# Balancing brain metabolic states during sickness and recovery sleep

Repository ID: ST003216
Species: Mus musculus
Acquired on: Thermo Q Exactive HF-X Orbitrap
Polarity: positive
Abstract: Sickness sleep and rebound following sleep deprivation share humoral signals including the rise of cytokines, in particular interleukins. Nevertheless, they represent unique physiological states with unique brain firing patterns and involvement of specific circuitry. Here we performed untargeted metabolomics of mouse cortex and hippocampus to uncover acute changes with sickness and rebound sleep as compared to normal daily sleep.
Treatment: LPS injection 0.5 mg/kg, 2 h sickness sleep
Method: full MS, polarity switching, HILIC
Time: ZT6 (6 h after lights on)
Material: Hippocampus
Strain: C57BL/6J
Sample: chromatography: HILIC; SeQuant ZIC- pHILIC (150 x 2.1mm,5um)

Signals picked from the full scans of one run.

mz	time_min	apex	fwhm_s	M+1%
114.0913	0.31	8.9e6	7	-
128.1068	0.33	8.2e6	9	-
104.0705	0.35	6.7e6	11	-
114.0913	0.42	8.5e6	7	-
128.1069	0.55	8.0e6	13	-
124.0869	0.86	8.6e6	21	-
114.0913	0.94	7.8e6	5	-
128.1070	0.97	7.7e6	7	-
124.0869	0.99	8.8e6	8	-
128.1069	1.01	8.1e6	6	-
104.0705	1.03	6.9e6	14	-
124.0869	1.09	8.5e6	40	-
385.2731	1.22	6.4e6	9	25
836.5425	1.28	1.4e7	7	49
272.2217	1.31	7.8e6	8	13
792.5528	1.35	9.5e6	8	46
748.5267	1.37	9.1e6	8	53
764.5217	1.37	8.0e6	7	57
768.5531	1.37	7.9e6	8	50
714.4680	1.39	3.8e8	8	46
473.1914	1.39	5.8e7	8	26
307.1285	1.39	2.1e7	7	18
730.4627	1.39	1.8e7	8	43
529.2540	1.39	1.3e7	7	29
79.3838	1.39	1.1e7	8	-
119.0852	1.39	7.2e6	4	-
585.3164	1.39	7.2e6	8	35
79.3845	1.39	6.8e6	8	-
359.3151	1.41	4.6e7	20	22
267.2679	1.41	1.0e7	19	-
341.3046	1.43	4.6e7	21	26
376.3417	1.43	4.0e7	20	22
451.3178	1.44	2.0e7	16	23
149.0233	1.44	1.2e7	35	-
355.2838	1.44	7.8e6	14	-
760.5841	1.46	1.4e8	13	47
256.2632	1.46	8.2e7	4	-
782.5684	1.46	5.5e7	12	53
806.5684	1.46	3.9e7	11	50
810.6001	1.46	2.2e7	12	49
808.5848	1.46	1.8e7	13	53
788.6158	1.46	1.6e7	13	50
734.5689	1.46	1.6e7	16	39
786.5999	1.46	1.3e7	13	61
71.0723	1.46	1.2e7	7	-
758.5687	1.46	9.8e6	13	48
834.6003	1.46	6.5e6	11	41
454.2907	1.48	8.7e6	21	27
325.1390	1.50	6.4e6	16	-
285.2936	1.50	6.3e6	21	-
284.2944	1.52	1.5e9	20	20
119.0855	1.52	1.2e8	16	8
325.3209	1.52	3.3e7	22	21
107.0854	1.52	1.4e7	16	9
71.0724	1.52	1.4e7	20	-
732.5528	1.52	1.4e7	12	40
71.0729	1.52	1.1e7	18	-
415.2110	1.54	6.3e8	16	26
432.2376	1.54	3.1e8	16	26
567.5817	1.54	1.2e8	16	36
298.2737	1.54	3.9e7	14	19
281.1382	1.54	3.4e7	16	16
135.0803	1.54	3.1e7	12	10
539.5504	1.54	1.8e7	14	44
71.0723	1.54	1.4e7	6	-
91.0542	1.54	1.3e7	17	8
256.2632	1.56	1.3e8	14	17
282.2791	1.56	3.2e7	18	18
284.2858	1.56	1.1e7	13	14
284.2863	1.56	9.9e6	12	17
226.1799	1.59	6.3e6	17	15
228.1956	1.61	2.2e7	10	12
526.2922	1.63	1.6e7	11	26
502.2921	1.65	7.0e6	12	23
174.1487	1.67	1.5e7	3	-
174.1488	1.72	3.9e7	10	9
302.1958	1.72	3.1e7	8	18
426.3571	1.72	1.3e7	11	27
400.3416	1.74	1.4e7	9	26
544.3391	1.74	8.0e6	10	34
522.3549	1.76	6.3e7	9	26
524.3706	1.76	3.4e7	10	30
172.1331	1.76	7.2e6	9	12
496.3392	1.78	2.1e8	7	26
398.3260	1.78	6.7e6	8	27
216.1957	1.80	3.0e7	6	14
372.3104	1.80	1.5e7	6	23
192.1594	1.82	3.6e8	4	10
128.1070	1.82	2.4e7	4	5
247.1664	1.82	1.2e7	3	-
239.1388	1.82	6.8e6	6	12
344.2792	1.82	6.6e6	4	-
132.1019	1.82	6.4e6	4	-
104.0706	1.83	2.4e7	4	-
125.0709	1.83	2.3e7	4	-
124.0869	1.83	2.2e7	7	4
114.0913	1.85	1.0e7	50	-
198.0525	1.85	9.6e6	19	7
171.1128	1.87	2.8e7	9	8
190.1073	1.87	2.8e7	7	8
194.0845	1.89	1.9e7	16	7
118.0862	1.89	1.2e7	20	4
149.0235	1.89	7.9e6	5	-
212.0950	1.91	1.8e8	16	7
123.0552	1.95	3.5e7	7	-
104.0705	2.00	2.7e7	17	-
123.0552	2.02	3.9e7	7	-
285.2977	2.10	3.4e7	17	-
256.2632	2.12	1.2e7	12	-
123.0552	2.25	8.3e7	4	-
198.0525	2.25	8.5e6	10	-
181.0259	2.32	1.8e7	34	-
198.0524	2.41	8.9e6	10	-
123.0552	2.45	7.9e7	4	8
128.1068	2.45	7.4e6	11	-
246.2061	2.47	6.8e6	25	-
123.0551	2.56	1.1e8	9	-
246.2060	2.58	8.1e6	6	-
114.0913	2.60	1.0e7	45	-
124.0868	2.62	1.8e7	8	-
192.1593	2.64	1.1e7	15	-
83.0603	2.68	9.8e6	6	-
203.1833	2.70	1.2e7	7	-
98.0712	2.70	6.3e6	11	-
128.1069	2.73	1.7e7	18	-
123.0552	2.77	1.4e8	13	-
83.0603	2.79	8.2e6	7	-
123.0552	2.83	1.5e8	9	-
246.2061	2.83	1.5e7	15	12
239.1387	2.86	1.2e7	7	13
202.1800	2.90	4.2e8	9	6
98.0712	2.90	2.0e7	4	3
128.1069	2.90	1.9e7	10	8
83.0603	2.90	1.6e7	4	-
248.2217	2.90	1.1e7	8	12
102.0912	2.90	9.1e6	3	-
112.0868	2.90	9.1e6	10	-
110.0712	2.90	7.7e6	4	-
124.0868	2.92	8.0e7	6	6
522.3547	2.92	1.3e7	9	26
524.3704	2.92	7.8e6	11	20
202.1799	2.94	2.7e9	3	12
496.3390	2.94	6.9e7	4	26
102.0912	2.94	4.7e7	3	5
125.0708	2.94	2.9e7	4	-
247.1663	2.94	1.2e7	4	-
203.1776	2.94	1.1e7	4	8
84.0807	2.94	8.1e6	6	-
123.0551	2.96	1.3e9	6	0
124.0585	2.96	9.3e7	4	3
266.1512	2.96	5.2e7	4	11
124.0868	2.96	2.8e7	20	17
298.0963	2.96	7.3e6	3	-
153.0657	2.98	2.1e7	4	7
134.0269	2.98	1.2e7	8	-
104.0705	2.99	8.3e6	4	-
118.0861	3.01	8.2e6	7	5
114.0913	3.07	1.0e7	12	-
212.0949	3.14	5.4e7	31	-
104.0705	3.14	8.8e6	13	-
220.1178	3.16	6.1e7	20	10
104.0705	3.31	8.6e6	6	-
104.0705	3.41	7.9e6	8	-
104.0705	3.57	7.2e6	4	-
128.1069	3.59	8.0e6	16	-
104.0705	3.63	8.3e6	8	-
114.0913	3.65	8.9e6	7	-
232.1541	3.84	6.9e6	18	11
124.0869	3.99	9.9e6	52	-
149.0233	4.02	7.4e6	90	-
114.0913	4.04	1.0e7	26	-
128.1069	4.04	9.5e6	45	-
268.1037	4.06	4.4e8	18	11
212.0949	4.06	5.8e7	55	-
269.1015	4.06	6.8e6	14	9
136.0618	4.12	9.4e7	18	6
124.0869	4.12	1.0e7	6	-
114.0662	4.16	1.8e7	8	-
124.0869	4.23	1.1e7	11	-
114.0661	4.31	7.8e7	6	5
114.0661	4.33	8.6e7	7	4
104.0705	4.34	7.2e6	20	-
101.0596	4.44	1.4e7	5	-
83.0490	4.44	7.6e6	5	-
154.1073	4.46	2.3e7	6	-
137.0808	4.48	1.1e8	6	-
104.0705	4.48	8.0e6	7	-
101.0597	4.49	2.8e7	7	-
119.0702	4.49	2.4e7	7	-
101.0597	4.53	2.2e7	8	-
281.1399	4.59	1.9e7	9	-
83.0491	4.59	1.8e7	19	-
71.0491	4.59	1.2e7	9	4
104.0705	4.59	9.9e6	13	-
138.0841	4.61	1.2e7	17	1
124.0869	4.61	1.1e7	18	-
137.0808	4.63	2.1e8	11	0
154.1073	4.63	5.7e7	17	0
119.0703	4.63	3.7e7	11	5
101.0597	4.63	3.5e7	10	5
71.0491	4.64	1.1e7	12	4
281.1399	4.66	2.2e7	11	9
128.1069	4.66	8.9e6	37	-
137.0808	4.68	1.9e8	9	-
104.0705	4.78	9.1e6	7	-
197.1131	4.83	7.5e6	7	6
113.0345	4.83	6.3e6	12	3
121.0719	4.85	3.0e7	3	-
114.0913	4.87	8.8e6	6	-
104.0705	4.87	7.4e6	17	-
121.0719	4.89	6.5e7	5	-
166.0862	4.95	7.0e6	5	-
121.0719	4.98	8.8e7	9	0
137.0457	4.98	3.2e7	5	4
137.0457	5.06	6.1e7	10	5
121.0719	5.10	8.5e7	10	-
129.1045	5.10	1.4e7	6	-
120.0807	5.12	2.4e7	7	8
120.0807	5.17	2.6e7	5	7
137.0457	5.21	6.0e7	11	6
212.0949	5.21	4.0e7	6	-
120.0807	5.21	3.1e7	5	9
129.1045	5.21	3.1e7	6	-
124.0869	5.21	1.2e7	12	-
166.0862	5.23	7.5e7	16	10
176.1133	5.25	8.3e7	14	0
114.0913	5.25	9.2e6	25	-
129.1045	5.27	3.2e7	7	-
128.1069	5.27	9.6e6	28	6
212.0949	5.30	5.6e7	6	-
104.0705	5.30	7.9e6	12	-
219.0973	5.30	6.7e6	9	-
114.0913	5.38	9.0e6	5	-
219.0973	5.38	7.6e6	16	8
104.0705	5.45	1.0e7	11	-
204.1229	5.47	1.5e7	8	-
124.0869	5.49	9.4e6	10	-
114.0913	5.53	8.7e6	12	-
128.1069	5.55	7.7e6	33	-
104.0705	5.59	1.1e7	10	-
118.0861	5.59	1.1e7	14	-
104.0705	5.64	1.4e7	5	-
189.0869	5.64	9.4e6	31	-
104.0705	5.68	1.2e7	6	-
118.0861	5.68	1.2e7	7	-
212.0949	5.74	7.7e7	26	-
204.1229	5.74	7.3e7	10	-
132.1018	5.74	1.7e7	11	-
104.0705	5.74	1.2e7	5	-
171.1126	5.74	6.5e6	12	-
118.0860	5.76	1.7e7	3	-
118.0862	5.78	1.9e7	8	-
171.1127	5.81	6.7e6	5	-
118.0861	5.85	4.3e7	6	-
132.1018	5.87	4.7e7	5	-
104.0705	5.91	1.6e7	12	-
114.0913	5.91	8.9e6	22	-
124.0869	5.91	8.3e6	18	-
118.0861	5.93	6.5e7	6	-
204.1229	5.95	2.5e8	9	-
132.1019	5.95	9.8e7	6	0
86.0964	5.95	1.4e7	9	-
139.1190	5.96	5.6e7	11	0
171.1127	5.96	8.3e6	14	-
132.1018	5.98	1.1e8	10	0
212.0949	6.00	1.3e8	29	-
139.1190	6.00	6.2e7	12	0
92.1102	6.00	9.0e6	16	-
133.1052	6.00	7.2e6	15	6
118.0861	6.02	1.0e8	16	5
86.0964	6.02	1.5e7	5	5
194.0845	6.02	8.7e6	55	-
204.1229	6.04	3.4e8	10	10
124.0869	6.06	8.2e6	19	-
149.0233	6.06	7.4e6	29	-
86.0963	6.08	1.1e7	14	-
137.0457	6.13	1.5e7	5	-
104.0705	6.15	1.5e7	15	-
137.0457	6.17	6.1e7	3	-
104.0705	6.19	1.5e7	3	-
205.1263	6.19	9.8e6	6	-
171.1127	6.19	8.7e6	11	-
128.1069	6.19	6.6e6	24	-
114.0913	6.25	9.8e6	25	-
104.0705	6.27	1.6e7	5	-
137.0457	6.28	1.5e8	12	0
171.1126	6.28	8.3e6	8	-
124.0869	6.28	7.2e6	9	-
149.0232	6.28	7.2e6	116	-
269.0876	6.30	4.3e7	14	10
92.1101	6.30	1.4e7	8	-
212.0948	6.32	1.3e8	10	-
139.1189	6.32	6.5e7	11	0
132.1018	6.32	5.5e7	11	-
156.0719	6.40	4.1e7	5	-
150.0582	6.40	1.7e7	5	-
124.0868	6.40	6.2e6	36	-
104.0705	6.42	1.6e7	12	-
171.1126	6.42	8.3e6	7	-
114.0912	6.43	9.2e6	21	-
138.0548	6.45	7.5e6	6	-
150.0582	6.49	3.3e7	6	5
138.0488	6.49	1.4e7	18	5
248.1489	6.49	8.4e6	14	10
156.0719	6.55	1.0e8	14	0
104.0705	6.64	1.5e7	7	-
104.0705	6.74	1.8e7	17	-
171.1126	6.74	8.2e6	19	-
112.0504	6.77	1.2e7	5	-
112.0504	6.81	1.5e7	5	-
204.1229	6.81	6.7e6	5	-
244.0925	6.83	1.8e7	6	10
205.0970	6.85	4.3e7	10	11
188.0705	6.85	3.7e7	10	11
212.0949	6.87	1.5e8	36	-
114.0913	6.87	8.7e6	32	-
112.0505	6.91	2.7e7	6	4
118.0861	6.94	1.2e7	28	-
171.1127	6.96	8.4e6	12	-
72.0807	7.07	8.8e6	6	-
124.0998	7.11	5.1e7	7	-
212.0948	7.13	1.6e8	11	-
72.0807	7.13	1.1e7	6	4
194.0844	7.13	1.1e7	47	-
171.1126	7.13	8.5e6	11	-
118.0861	7.15	9.8e7	7	6
124.0999	7.15	5.8e7	10	-
77.0911	7.15	8.3e6	10	-
130.0862	7.17	1.5e7	8	6
104.0705	7.19	2.0e7	14	-
116.0705	7.21	1.8e7	3	-
130.0862	7.23	1.2e7	5	-
122.0842	7.24	4.6e7	3	-
122.0843	7.28	1.1e8	5	-
117.0738	7.32	1.7e7	6	-
70.0651	7.34	9.6e6	7	5
116.0705	7.36	3.3e8	7	6
122.0843	7.38	2.5e8	10	0
121.0810	7.38	7.1e6	10	-
116.0705	7.39	3.4e8	10	6
170.0922	7.39	9.7e6	7	6
170.0922	7.47	1.0e7	9	6
104.0704	7.58	2.7e7	6	-
152.0565	7.60	8.9e6	10	4
284.0984	7.60	8.3e6	9	9
171.1126	7.60	7.7e6	19	-
114.0912	7.64	8.6e6	17	-
162.1122	7.70	6.6e8	11	0
163.1155	7.70	5.1e7	10	3
247.0573	7.70	9.9e6	10	6
138.0823	7.70	7.7e6	6	6
182.0810	7.71	6.5e7	11	11
192.1081	7.73	7.5e7	11	-
184.0877	7.73	4.1e7	11	7
161.0920	7.73	2.9e7	10	13
165.0544	7.73	1.0e7	8	11
212.0948	7.75	1.8e8	34	8
145.0994	7.75	1.3e7	10	4
174.0846	7.75	1.2e7	10	-
146.1174	7.77	6.7e7	7	7
160.1331	7.79	4.0e7	10	8
118.0861	7.79	7.7e6	15	-
171.1126	7.79	7.5e6	8	-
146.1174	7.83	5.8e7	6	8
104.0705	7.85	2.6e7	5	-
162.1123	7.87	2.1e7	6	-
104.0705	7.96	3.2e7	15	5
118.0861	7.96	9.5e6	24	-
114.0912	7.96	8.9e6	44	-
175.1076	8.02	2.7e7	10	8
212.0948	8.07	1.5e8	24	-
122.0810	8.07	7.9e6	30	4
310.1126	8.09	3.1e7	11	11
274.0916	8.09	2.3e7	10	10
332.0945	8.09	1.1e7	11	10
292.1021	8.09	1.1e7	11	11
349.1169	8.15	7.1e6	20	12
171.1126	8.17	7.1e6	21	-
120.0653	8.26	2.1e7	3	-
192.0500	8.26	8.1e6	29	6
120.0654	8.32	1.0e8	3	-
177.0392	8.32	1.1e7	13	-
212.0949	8.34	1.8e8	13	-
104.0705	8.34	3.0e7	16	-
118.0861	8.34	6.7e6	27	-
102.0549	8.35	2.1e7	10	4
171.1126	8.35	6.6e6	16	-
126.0218	8.37	3.4e7	3	-
194.0844	8.37	7.6e6	13	-
120.0654	8.39	1.9e8	9	0
121.0687	8.39	9.2e6	10	11
74.0599	8.39	8.5e6	10	3
126.0218	8.43	1.9e8	3	-
258.1097	8.43	1.8e8	4	29
104.1068	8.47	1.1e7	4	-
170.0575	8.47	7.2e6	8	-
104.0704	8.50	8.9e6	6	-
167.0483	8.52	1.0e7	12	5
126.0099	8.52	7.2e6	4	-
143.0483	8.54	3.8e7	6	3
